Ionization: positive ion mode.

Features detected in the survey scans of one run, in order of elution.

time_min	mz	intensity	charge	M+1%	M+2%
16.09	714.676	2.7e1	-	-	-
16.09	556.571	2.5e1	-	-	-
16.10	634.620	7.3e1	-	-	-
16.10	564.544	7.0e1	-	-	-
16.10	621.603	4.8e1	-	-	-
16.10	419.299	3.3e1	-	-	-
16.10	507.274	3.2e1	-	-	-
16.10	673.628	3.1e1	-	-	-
16.10	659.630	3.0e1	-	-	-
16.10	556.578	2.9e1	-	-	-
16.10	693.712	2.6e1	-	-	-
16.10	527.534	2.5e1	-	-	-
16.10	701.672	2.3e1	-	-	-
16.10	541.550	2.2e1	-	-	-
16.11	578.561	8.6e1	-	-	-
16.11	617.415	7.6e1	-	-	-
16.11	616.575	6.2e1	-	-	-
16.11	510.493	4.2e1	-	-	-
16.11	663.655	3.8e1	-	-	-
16.12	594.589	7.6e1	-	-	-
16.12	646.621	6.2e1	-	-	-
16.12	605.575	5.0e1	-	-	-
16.12	633.605	4.3e1	-	-	-
16.12	716.694	3.5e1	-	-	-
16.12	757.569	2.7e1	-	-	-
16.12	657.599	2.5e1	-	-	-
16.13	550.528	6.5e1	-	-	-
16.13	644.615	4.8e1	-	-	-
16.13	619.594	3.9e1	-	-	-
16.13	663.663	3.8e1	-	-	-
16.13	565.553	3.5e1	-	-	-
16.13	573.490	3.0e1	-	-	-
16.13	540.540	4.6e1	-	-	-
16.13	567.569	4.1e1	-	-	-
16.13	704.705	3.8e1	-	-	-
16.13	413.267	3.4e1	-	-	-
16.13	143.958	3.2e1	-	-	-
16.13	508.486	3.0e1	-	-	-
16.13	561.518	2.7e1	-	-	-
16.13	732.715	2.7e1	-	-	-
16.13	683.620	2.3e1	-	-	-
16.13	223.986	2.1e1	-	-	-
16.14	624.635	6.6e1	-	-	-
16.14	615.410	4.1e1	-	-	-
16.14	685.643	2.4e1	-	-	-
16.14	215.124	2.3e1	-	-	-
16.14	669.601	2.2e1	-	-	-
16.15	660.647	5.2e1	-	-	-
16.15	671.620	3.5e1	-	-	-
16.15	673.645	3.2e1	-	-	-
16.15	555.560	2.4e1	-	-	-
16.16	582.591	7.3e1	-	-	-
16.16	550.535	6.1e1	-	-	-
16.16	675.650	3.2e1	-	-	-
16.16	712.666	2.4e1	-	-	-
16.17	662.652	7.1e1	-	-	-
16.17	250.178	5.7e1	-	-	-
16.17	652.665	5.6e1	-	-	-
16.17	524.516	5.5e1	1	48	-
16.17	638.663	4.9e1	-	-	-
16.17	311.308	4.1e1	-	-	-
16.17	595.600	4.1e1	-	-	-
16.17	520.480	3.0e1	-	-	-
16.17	665.666	2.9e1	-	-	-
16.17	700.663	2.9e1	-	-	-
16.18	600.415	8.9e1	1	63	22
16.18	338.338	8.8e1	-	-	-
16.18	554.556	6.9e1	-	-	-
16.18	358.306	6.3e1	-	-	-
16.18	616.582	5.3e1	-	-	-
16.18	301.289	5.2e1	-	-	-
16.18	688.663	4.1e1	-	-	-
16.18	413.273	3.2e1	-	-	-
16.18	102.128	2.7e1	-	-	-
16.19	618.592	7.8e1	-	-	-
16.19	268.226	5.4e1	-	-	-
16.19	635.622	4.3e1	-	-	-
16.19	143.963	3.9e1	-	-	-
16.19	553.550	3.7e1	-	-	-
16.19	555.572	3.0e1	-	-	-
16.19	677.682	3.0e1	-	-	-
16.19	616.415	2.5e1	-	-	-
16.19	572.519	2.5e1	-	-	-
16.19	254.248	2.2e1	-	-	-
16.19	606.593	8.9e1	-	-	-
16.19	604.581	7.5e1	-	-	-
16.19	632.606	6.4e1	-	-	-
16.19	630.584	4.2e1	-	-	-
16.19	706.718	3.6e1	-	-	-
16.19	129.989	2.1e1	-	-	-
16.20	580.577	9.3e1	1	60	-
16.20	636.636	8.1e1	1	50	-
16.20	622.630	7.7e1	-	-	-
16.20	538.530	6.4e1	-	-	-
16.20	548.516	5.1e1	-	-	-
16.20	680.695	3.6e1	-	-	-
16.20	586.547	3.2e1	-	-	-
16.20	546.496	2.9e1	-	-	-
16.20	549.504	2.7e1	-	-	-
16.20	728.698	2.4e1	-	-	-
